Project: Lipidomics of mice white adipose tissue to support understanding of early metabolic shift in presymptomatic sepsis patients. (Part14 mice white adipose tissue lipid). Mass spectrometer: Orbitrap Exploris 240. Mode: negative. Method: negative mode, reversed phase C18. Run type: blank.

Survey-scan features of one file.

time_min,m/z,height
0.11,227.492,1.7e5
0.53,219.845,1.1e6
0.53,221.842,7.7e5
0.53,390.870,1.3e5
0.53,339.915,1.1e5
0.53,273.827,1.1e5
0.53,221.889,1.1e5
0.53,263.889,9.4e4
0.53,494.106,8.3e4
0.53,265.850,8.3e4
0.53,341.913,7.9e4
0.53,217.850,7.2e4
0.53,276.779,6.7e4
0.53,275.824,6.4e4
0.54,228.846,7.0e5
0.54,242.898,6.4e5
0.54,278.828,5.5e5
0.54,230.843,5.2e5
0.54,242.852,4.3e5
0.54,244.895,3.9e5
0.54,252.927,2.2e5
0.54,231.932,1.6e5
0.54,362.875,1.4e5
0.54,344.864,7.5e4
0.55,222.856,2.6e5
0.55,224.856,2.3e5
0.57,298.943,1.9e6
0.57,792.859,2.2e5
0.57,306.919,1.6e5
0.57,510.881,1.6e5
0.57,442.893,1.4e5
0.57,238.932,1.3e5
0.57,333.938,9.7e4
0.57,367.906,8.9e4
0.57,640.839,7.2e4
0.57,371.901,6.8e4
0.57,572.852,6.7e4
0.57,782.830,6.4e4
0.57,776.813,6.3e4
0.58,248.960,1.2e6
0.58,316.948,1.0e6
0.58,452.922,7.9e5
0.58,520.910,7.4e5
0.58,588.897,7.1e5
0.58,384.935,6.9e5
0.58,378.918,5.1e5
0.58,582.881,4.4e5
0.58,656.884,4.2e5
0.58,514.893,4.1e5
0.58,650.868,4.0e5
0.58,446.906,3.5e5
0.58,724.872,3.4e5
0.58,718.855,2.4e5
0.58,786.843,2.0e5
0.58,362.940,1.6e5
0.58,394.890,1.5e5
0.58,854.830,1.4e5
0.58,578.869,1.4e5
0.58,714.843,9.3e4
0.58,922.817,9.1e4
0.58,666.842,9.1e4
0.58,284.968,8.7e4
0.58,536.884,8.6e4
0.58,374.906,8.3e4
0.58,566.903,7.5e4
0.58,326.903,7.2e4
0.58,734.828,6.7e4
0.58,598.854,6.4e4
0.58,634.890,6.3e4
0.59,310.931,3.0e5
0.59,712.838,1.1e5
0.59,231.946,7.1e4
0.59,279.011,6.8e4
0.59,329.901,6.6e4
0.60,644.851,1.3e5
0.60,397.889,1.3e5
0.60,294.953,1.3e5
0.60,780.825,8.6e4
0.61,242.943,4.4e5
0.61,576.863,1.7e5
0.61,226.966,1.5e5
0.61,282.989,1.5e5
0.61,225.008,1.1e5
0.61,220.986,6.6e4
0.62,508.876,1.7e5
0.62,706.821,7.5e4
0.62,447.134,6.4e4
0.63,387.000,7.8e4
0.63,201.113,6.1e4
0.64,311.002,1.3e5
0.64,375.932,1.1e5
0.64,242.176,7.2e4
0.65,281.010,3.7e5
0.65,357.007,2.3e5
0.65,299.935,1.7e5
0.65,329.927,1.2e5
0.65,309.963,1.0e5
0.65,215.129,9.1e4
0.65,365.904,8.8e4
0.65,289.906,7.2e4
0.65,301.931,6.2e4
0.69,229.144,7.9e4
0.69,253.773,6.5e4
0.70,232.764,3.4e5
0.70,413.974,1.4e5
0.70,461.019,6.4e4
0.71,385.021,3.1e5
0.71,403.945,2.8e5
0.71,234.761,2.5e5
0.71,297.047,1.4e5
0.71,431.027,1.3e5
0.72,449.951,6.9e4
0.73,323.885,8.7e4
0.73,243.160,6.5e4
0.74,355.028,3.0e6
0.74,373.953,2.3e6
0.74,383.982,1.2e6
0.74,363.924,6.8e5
0.74,371.958,1.2e5
0.74,423.935,9.5e4
0.74,381.986,9.1e4
0.74,367.918,8.9e4
0.74,328.956,7.7e4
0.74,433.964,7.0e4
0.74,257.768,6.5e4
0.74,377.947,6.4e4
0.74,396.959,6.2e4
0.75,230.766,2.1e5
0.75,236.759,9.9e4
0.76,265.148,1.2e5
0.76,309.173,7.1e4
0.77,553.962,6.4e4
0.79,293.176,2.3e6
0.79,236.105,6.6e5
0.79,221.155,3.7e5
0.79,418.040,3.4e5
0.79,409.145,2.6e5
0.79,428.069,1.5e5
0.79,438.098,1.3e5
0.79,361.163,9.5e4
0.79,423.134,6.8e4
0.79,361.090,6.5e4
0.80,505.045,1.0e5
0.80,523.969,7.3e4
0.81,401.034,3.1e5
0.81,459.040,2.2e5
0.81,487.993,2.1e5
0.81,371.066,1.0e5
0.81,409.930,6.8e4
0.82,477.964,2.6e5
0.85,461.000,1.1e5
0.86,434.872,1.9e5
0.87,447.972,2.1e6
0.87,429.047,2.0e6
0.87,458.001,1.1e6
0.87,437.943,7.1e5
0.87,441.937,1.5e5
0.87,445.976,1.2e5
0.87,451.966,1.1e5
0.87,497.954,7.5e4
0.87,470.978,7.4e4
0.87,456.005,7.3e4
0.87,525.988,7.3e4
0.87,418.894,6.7e4
0.87,208.977,6.6e4
0.93,518.832,6.1e4
0.93,534.059,6.1e4
0.94,271.007,6.3e4
0.95,346.018,9.9e4
0.95,579.063,6.8e4
0.97,210.950,7.4e5
0.97,551.983,1.6e5
0.97,533.058,1.5e5
0.97,516.025,6.2e4
0.98,233.155,2.4e5
0.98,562.012,1.5e5
1.01,437.943,1.8e5
1.01,439.940,1.4e5
1.03,256.955,6.2e5
1.04,502.859,1.5e5
1.05,304.914,8.2e5
1.05,586.820,7.1e4
1.06,503.066,1.9e6
1.06,521.991,1.7e6
1.06,511.962,8.7e5
1.06,532.019,7.6e5
1.06,515.956,2.1e5
1.06,570.846,1.7e5
1.06,525.985,1.6e5
1.06,519.995,1.1e5
1.06,489.014,7.8e4
1.06,571.973,7.4e4
1.06,544.997,6.5e4
1.06,378.858,6.4e4
1.07,299.002,2.1e5
1.08,507.939,8.6e4
1.08,322.887,7.2e4
1.19,227.496,1.1e5
1.22,626.002,1.1e5
1.22,228.960,9.9e4
